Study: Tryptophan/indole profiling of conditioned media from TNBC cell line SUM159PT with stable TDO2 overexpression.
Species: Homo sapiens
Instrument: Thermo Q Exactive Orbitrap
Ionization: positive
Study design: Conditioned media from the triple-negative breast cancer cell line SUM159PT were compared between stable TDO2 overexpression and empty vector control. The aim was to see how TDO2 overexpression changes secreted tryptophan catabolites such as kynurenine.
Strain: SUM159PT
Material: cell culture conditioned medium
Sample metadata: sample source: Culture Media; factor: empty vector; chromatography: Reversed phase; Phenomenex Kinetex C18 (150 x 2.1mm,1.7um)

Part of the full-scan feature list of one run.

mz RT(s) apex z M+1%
220.118 99 1.6e7 1 10
242.099 99 2.5e6 - -
189.123 100 2.1e6 - -
195.123 100 1.4e6 1 8
233.149 100 8.6e5 - -
217.104 100 7.3e5 1 8
279.133 100 6.9e5 - -
247.128 100 3.9e6 1 9
232.154 100 3.4e6 1 10
261.144 100 1.8e6 1 11
166.086 100 1.3e6 1 8
243.134 100 7.6e5 - -
120.081 100 7.2e5 1 8
229.154 100 7.3e6 1 11
298.096 100 4.6e6 - -
118.086 100 1.6e6 - -
678.290 100 1.5e6 2 73
76.039 100 1.3e6 - -
221.577 100 1.3e6 - -
98.512 100 1.2e6 - -
99.512 100 1.1e6 - -
115.964 100 6.5e5 - -
287.160 100 6.2e5 2 29
239.148 101 4.1e6 1 9
223.107 101 1.6e6 - -
159.092 101 1.3e6 - -
281.113 101 1.1e6 - -
157.083 101 1.1e6 - -
284.206 101 1.1e6 - -
256.175 101 1.0e6 - -
111.039 101 8.8e5 - -
261.130 101 6.5e5 - -
188.070 101 4.6e7 1 12
205.097 101 4.5e7 1 12
83.060 101 1.9e7 - -
300.201 101 2.5e6 - -
231.170 101 2.3e6 1 11
146.060 101 2.1e6 - -
283.174 101 1.7e6 - -
144.081 101 1.1e6 - -
